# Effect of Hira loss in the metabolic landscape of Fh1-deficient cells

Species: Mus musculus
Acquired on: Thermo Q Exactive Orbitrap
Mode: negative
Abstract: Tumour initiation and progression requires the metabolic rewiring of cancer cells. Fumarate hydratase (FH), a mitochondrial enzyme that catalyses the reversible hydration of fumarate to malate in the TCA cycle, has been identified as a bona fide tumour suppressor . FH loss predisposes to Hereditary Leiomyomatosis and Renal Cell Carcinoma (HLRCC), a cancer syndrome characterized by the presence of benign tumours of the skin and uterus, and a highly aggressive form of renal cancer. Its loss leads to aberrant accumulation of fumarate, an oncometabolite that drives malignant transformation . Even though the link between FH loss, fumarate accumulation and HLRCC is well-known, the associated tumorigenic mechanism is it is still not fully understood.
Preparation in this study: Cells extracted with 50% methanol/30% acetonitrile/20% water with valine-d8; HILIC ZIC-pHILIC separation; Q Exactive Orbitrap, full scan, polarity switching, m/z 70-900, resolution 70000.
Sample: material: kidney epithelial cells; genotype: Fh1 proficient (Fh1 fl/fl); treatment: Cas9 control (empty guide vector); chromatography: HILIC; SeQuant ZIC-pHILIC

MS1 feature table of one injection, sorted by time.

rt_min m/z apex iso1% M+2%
2.41 444.200 5.8e5 22 -
2.41 283.265 5.2e5 22 -
2.41 176.844 1.7e5 - -
2.41 85.004 1.1e5 - -
2.41 108.022 9.7e4 - -
2.43 189.132 2.2e5 - -
2.43 133.066 1.2e5 - -
2.45 281.249 6.9e5 - -
2.45 219.171 2.3e5 - -
2.45 164.083 2.1e5 - -
2.45 294.180 1.7e5 - -
2.45 114.936 1.5e5 - -
2.47 227.202 2.2e5 - -
2.47 801.578 1.0e5 - -
2.49 73.029 4.5e5 - -
2.49 141.067 2.4e5 - -
2.49 133.087 1.0e5 - -
2.51 293.177 1.0e6 - -
2.51 135.971 8.4e5 - -
2.51 171.103 3.6e5 - -
2.51 307.167 2.7e5 - -
2.51 86.000 2.1e5 - -
2.51 137.025 2.1e5 - -
2.51 210.114 1.7e5 - -
2.51 132.868 1.2e5 - -
2.51 110.000 1.0e5 - -
2.51 199.007 8.9e4 - -
2.53 381.204 9.4e5 20 -
2.53 269.104 7.1e5 12 -
2.53 185.082 4.8e5 - -
2.53 342.135 3.4e5 - -
2.53 325.157 2.8e5 - -
2.53 275.093 2.1e5 - -
2.53 261.114 1.8e5 - -
2.53 449.179 1.7e5 - -
2.53 262.145 1.6e5 - -
2.53 834.587 1.4e5 - -
2.53 314.141 1.4e5 - -
2.53 177.092 1.3e5 - -
2.53 761.547 1.3e5 - -
2.53 250.037 1.1e5 - -
2.53 175.098 1.0e5 - -
2.55 225.077 1.1e6 - -
2.55 763.563 8.6e5 43 15
2.55 584.359 8.3e5 - -
2.55 582.343 8.1e5 - -
2.55 848.603 7.0e5 49 13
2.55 386.183 6.9e5 25 -
2.55 806.593 6.6e5 52 -
2.55 116.929 6.4e5 - -
2.55 114.936 5.2e5 - -
2.55 152.072 5.0e5 - -
2.55 239.093 4.9e5 - -
2.55 210.077 4.7e5 - -
2.55 328.156 4.1e5 - -
2.55 83.025 3.4e5 - -
2.55 248.080 3.3e5 - -
2.55 194.119 3.2e5 - -
2.55 116.935 2.8e5 - -
2.55 311.170 2.4e5 - -
2.55 325.185 2.1e5 - -
2.55 130.931 1.8e5 - -
2.55 270.099 1.7e5 - -
2.55 267.110 1.5e5 - -
2.55 461.161 1.4e5 - -
2.55 524.280 1.4e5 - -
2.55 198.955 1.4e5 - -
2.55 247.138 1.3e5 - -
2.55 424.210 1.2e5 - -
2.55 833.613 1.2e5 82 -
2.55 273.077 1.2e5 - -
2.55 766.526 1.2e5 - -
2.55 135.945 1.1e5 - -
2.55 297.154 1.1e5 - -
2.55 163.040 1.0e5 - -
2.55 99.020 1.0e5 - -
2.55 92.026 9.9e4 - -
2.55 735.532 9.6e4 - -
2.55 208.098 9.6e4 - -
2.55 361.261 9.3e4 - -
2.55 339.201 8.6e4 - -
2.57 227.093 8.2e5 - -
2.57 254.104 6.9e5 - -
2.57 621.306 6.3e5 - -
2.57 436.284 5.9e5 - -
2.57 139.092 5.1e5 - -
2.57 193.051 4.0e5 - -
2.57 351.146 2.5e5 - -
2.57 317.125 1.7e5 - -
2.57 298.130 1.6e5 - -
2.57 280.120 1.2e5 - -
2.57 111.045 1.1e5 - -
2.57 326.125 1.1e5 - -
2.57 196.062 1.0e5 - -
2.57 91.030 1.0e5 - -
2.57 266.152 9.3e4 - -
2.57 187.098 8.4e4 - -
2.59 213.078 1.0e6 9 -
2.59 153.072 1.0e6 - -
2.59 117.056 9.4e5 - -
2.59 597.306 9.2e5 - -
2.59 211.062 8.8e5 - -
2.59 107.036 8.0e5 - -
2.59 164.900 7.5e5 - -
2.59 110.025 7.4e5 - -
2.59 173.046 7.4e5 - -
2.59 224.093 6.6e5 - -
2.59 243.088 6.5e5 - -
2.59 181.062 6.3e5 - -
2.59 132.057 6.2e5 - -
2.59 134.036 5.8e5 - -
2.59 260.130 5.8e5 - -
2.59 99.056 5.4e5 - -
2.59 123.057 5.3e5 - -
2.59 185.046 5.2e5 - -
2.59 170.083 5.1e5 - -
2.59 201.077 4.6e5 - -
2.59 205.051 4.6e5 - -
2.59 157.087 4.5e5 - -
2.59 143.072 4.4e5 - -
2.59 159.067 4.4e5 - -
2.59 121.052 4.1e5 - -
2.59 109.041 4.0e5 - -
2.59 133.052 3.7e5 - -
2.59 199.098 3.7e5 - -
2.59 79.956 3.5e5 - -
2.59 151.040 3.4e5 - -
2.59 114.020 3.3e5 - -
2.59 148.052 3.2e5 - -
2.59 197.082 3.2e5 - -
2.59 125.036 3.0e5 - -
2.59 240.089 2.9e5 - -
2.59 215.093 2.7e5 - -
2.59 173.082 2.1e5 - -
2.59 127.040 1.8e5 - -
2.59 344.151 1.7e5 - -
2.59 175.062 1.6e5 - -
2.59 99.009 1.5e5 - -
2.59 202.073 1.5e5 - -
2.59 198.078 1.4e5 - -
2.59 258.114 1.4e5 - -
2.59 122.036 1.3e5 - -
2.59 154.051 1.3e5 - -
2.59 167.072 1.2e5 - -
2.59 172.098 1.2e5 - -
2.59 124.052 1.1e5 - -
2.59 268.120 1.0e5 - -
2.59 123.045 9.4e4 - -
2.61 138.020 9.6e5 - -
2.61 85.029 8.8e5 - -
2.61 123.902 5.5e5 - -
2.61 177.023 5.4e5 - -
2.61 156.067 5.3e5 - -
2.61 187.109 4.2e5 - -
2.61 187.061 3.8e5 - -
2.61 202.051 2.8e5 - -
2.61 231.088 2.0e5 - -
2.61 99.045 1.7e5 - -
2.61 147.067 1.7e5 - -
2.61 145.051 1.6e5 - -
2.61 161.082 1.6e5 - -
2.61 180.034 1.5e5 - -
2.61 167.054 1.4e5 - -
2.61 203.093 1.3e5 - -
2.61 82.041 8.5e4 - -
2.61 95.025 8.3e4 - -
2.63 137.036 8.1e5 - -
2.63 352.157 6.1e5 - -
2.63 357.048 4.3e5 - -
2.63 80.965 3.6e5 - -
2.63 217.120 3.2e5 - -
2.63 105.936 2.3e5 - -
2.63 136.041 1.9e5 - -
2.63 191.083 1.7e5 - -
2.63 125.900 1.5e5 - -
2.63 259.130 1.5e5 - -
2.63 454.319 9.3e4 - -
2.65 138.056 1.5e5 - -
2.65 258.146 1.2e5 - -
2.67 150.056 7.8e5 - -
2.67 201.088 3.8e5 - -
2.67 344.131 2.9e5 - -
2.67 350.018 1.5e5 - -
2.67 426.287 1.5e5 - -
2.67 379.155 1.4e5 - -
2.67 194.046 1.3e5 - -
2.67 267.092 1.3e5 - -
2.67 158.046 1.2e5 - -
2.67 338.173 9.6e4 - -
2.68 297.110 2.6e5 - -
2.70 93.035 1.0e6 - -
2.72 355.099 1.1e5 - -
2.74 204.067 3.9e5 - -
2.74 206.047 2.2e5 - -
2.74 290.064 1.3e5 - -
2.74 125.900 1.3e5 - -
2.74 356.111 9.7e4 - -
2.74 139.052 8.8e4 - -
2.76 172.958 6.7e5 - -
2.76 255.089 2.5e5 - -
2.76 167.852 1.3e5 - -
2.76 154.948 1.1e5 - -
2.78 118.051 1.8e5 - -
2.78 343.064 1.2e5 - -
2.80 103.999 7.9e5 - -
2.80 252.088 2.7e5 - -
2.80 186.041 1.4e5 - -
2.82 266.741 3.0e5 - -
2.82 128.942 1.2e5 - -
2.84 93.035 1.1e6 - -
2.84 129.039 9.0e5 - -
2.84 86.025 1.7e5 - -
2.86 111.020 1.1e6 - -
2.86 356.103 9.5e4 - -
2.86 110.072 9.5e4 - -
2.88 179.035 9.3e5 10 -
2.88 392.070 6.3e5 22 -
2.88 298.030 3.6e5 18 108
2.88 400.055 1.8e5 - -
2.88 128.030 1.4e5 - -
2.88 321.081 1.0e5 - -
2.88 457.220 9.7e4 - -
2.88 456.236 9.4e4 - -
2.90 347.147 1.1e6 16 -
2.90 322.078 3.3e5 - -
2.90 88.040 2.7e5 - -
2.90 107.050 2.0e5 - -
2.90 146.083 1.6e5 - -
2.90 429.192 1.6e5 - -
2.90 132.013 1.4e5 - -
2.90 318.029 1.4e5 - -
2.90 219.102 1.1e5 - -
2.92 251.068 1.2e5 - -
2.92 358.119 1.1e5 - -
2.96 277.018 3.8e5 - -
2.98 103.999 9.8e5 - -
2.98 180.034 3.1e5 - -
3.00 155.002 2.6e5 - -
3.00 144.030 2.2e5 - -
3.00 175.061 1.5e5 - -
3.00 249.063 9.7e4 - -
3.02 110.976 8.3e5 - -
3.02 180.042 1.6e5 - -
3.02 125.900 1.4e5 - -
3.05 264.743 1.3e5 - -
3.07 196.073 3.7e5 - -
3.07 364.038 1.1e5 - -
3.09 144.067 2.7e5 - -
3.11 128.030 2.5e5 - -
3.11 219.165 9.7e4 - -
3.13 134.048 2.2e5 - -
3.13 203.104 1.4e5 - -
3.13 270.739 1.1e5 - -
3.13 339.984 1.1e5 - -
3.15 288.090 9.5e4 - -
3.17 288.121 1.1e5 - -
3.19 190.037 1.7e5 - -
3.19 125.900 1.2e5 - -
3.21 103.999 7.9e5 - -
3.21 73.029 3.8e5 - -
3.21 142.051 2.2e5 - -
3.21 194.046 1.5e5 - -
3.21 166.062 9.2e4 - -
3.23 112.052 1.1e6 - -
3.23 216.088 2.9e5 - -
3.23 268.740 2.8e5 - -
3.25 196.029 4.7e5 - -
3.25 199.073 1.1e5 - -
3.27 82.954 1.0e6 - -
3.27 84.951 3.2e5 - -
3.27 256.920 1.2e5 - -
3.27 150.023 9.7e4 - -
3.27 79.956 8.3e4 - -
3.29 89.021 3.1e5 - -
3.31 258.080 8.8e4 - -
3.32 89.022 4.8e5 - -
3.32 128.031 3.2e5 - -
3.32 279.069 1.7e5 - -
3.34 93.035 1.1e6 - -
3.34 115.021 4.0e5 - -
3.34 122.033 1.3e5 - -
3.36 71.014 1.7e5 - -
3.36 217.053 1.6e5 - -
3.36 272.884 1.3e5 - -
3.36 190.016 9.2e4 - -
3.36 89.015 9.1e4 - -
3.38 133.032 1.4e5 - -
3.38 180.067 9.3e4 - -
3.38 260.130 9.3e4 - -
3.40 115.021 5.4e5 - -
3.40 287.990 3.3e5 - -
3.40 79.956 1.1e5 - -
3.42 269.980 4.1e5 - -
3.42 128.040 3.2e5 - -
3.42 164.064 2.8e5 - -
3.42 252.885 2.4e5 - -
3.42 366.964 2.4e5 - -
3.42 254.883 2.1e5 - -
3.42 303.998 2.1e5 - -
3.42 211.009 2.0e5 - -
3.42 170.102 1.5e5 - -
3.42 271.976 1.4e5 - -
3.42 164.083 1.4e5 - -
3.42 308.058 1.1e5 - -
3.42 114.025 1.1e5 - -
3.42 178.844 9.6e4 - -
3.42 365.968 9.1e4 - -
3.42 185.065 8.9e4 - -
3.42 329.125 8.5e4 - -
3.44 288.987 1.1e6 12 8
3.44 222.045 5.1e5 - -
3.44 192.998 4.7e5 - -
3.44 315.097 3.3e5 - -
3.44 235.073 3.1e5 - -
3.44 244.064 2.1e5 - -
3.44 358.078 1.9e5 - -
3.44 259.083 1.6e5 - -
3.44 312.973 1.3e5 - -
3.44 242.104 1.1e5 - -
3.44 245.067 1.1e5 - -
3.44 449.179 1.0e5 - -
3.44 231.050 9.6e4 - -
3.44 317.125 9.1e4 - -
3.46 136.992 6.5e5 - -
3.46 265.149 6.4e5 15 -
3.46 375.161 4.1e5 - -
3.46 128.031 3.5e5 - -
3.46 351.134 3.2e5 - -
3.46 328.156 2.6e5 - -
3.46 343.064 2.3e5 - -
3.46 296.114 2.2e5 - -
3.46 348.954 1.9e5 - -
3.46 208.935 1.9e5 - -
3.46 322.041 1.8e5 - -
3.46 125.900 1.5e5 - -
3.46 201.058 1.4e5 - -
3.46 416.015 1.4e5 - -
3.46 280.079 1.3e5 - -
3.46 353.116 1.3e5 - -
3.46 232.925 1.3e5 - -
3.46 204.065 1.3e5 - -
3.46 275.093 1.3e5 - -
3.46 479.222 1.2e5 - -
3.46 255.088 1.1e5 - -
3.46 207.078 1.1e5 - -
3.46 192.002 1.0e5 - -
3.46 94.038 9.5e4 - -
3.46 189.077 9.3e4 - -
3.46 252.136 8.9e4 - -
3.46 186.078 8.4e4 - -
3.46 174.049 8.3e4 - -
3.48 215.057 5.3e5 - -
3.48 194.906 4.2e5 - -
3.48 187.073 2.9e5 - -
3.48 386.183 2.7e5 - -
3.48 115.921 2.1e5 - -
3.48 203.068 2.0e5 - -
3.48 201.088 1.8e5 - -
3.48 311.170 1.4e5 - -
3.48 325.157 1.4e5 - -
3.48 192.067 1.3e5 - -
3.48 344.151 1.3e5 - -
3.48 263.024 1.3e5 - -
3.48 510.247 1.2e5 - -
3.48 419.012 1.2e5 - -
3.48 155.002 1.2e5 - -
3.48 178.816 1.1e5 - -
3.48 218.104 1.0e5 - -
3.48 132.868 9.8e4 - -
3.48 201.041 8.9e4 - -
3.48 257.067 8.9e4 - -
3.48 197.082 8.8e4 - -
3.48 110.976 8.7e4 - -
3.48 299.114 8.6e4 - -
3.50 306.059 1.1e6 9 -
3.50 408.143 4.9e5 21 -
3.50 269.104 3.8e5 - -
3.50 233.084 2.7e5 - -
3.50 311.114 2.7e5 - -
3.50 342.135 2.4e5 - -
3.50 165.069 2.3e5 - -
3.50 229.083 2.2e5 - -
3.50 322.989 2.2e5 - -
3.50 461.161 2.2e5 - -
3.50 324.987 2.0e5 - -
3.50 307.167 1.4e5 - -
3.50 279.040 1.2e5 - -
3.50 176.844 9.6e4 - -
3.50 260.060 9.5e4 - -
3.50 191.020 9.3e4 - -
3.50 277.109 9.1e4 - -
3.50 317.140 8.9e4 - -
3.50 262.145 8.6e4 - -
3.50 167.054 8.4e4 - -
3.52 93.035 1.1e6 - -
3.52 243.063 4.4e5 - -
3.52 111.020 3.1e5 - -
3.52 303.001 2.6e5 - -
3.52 379.979 2.3e5 - -
3.52 103.040 2.2e5 - -
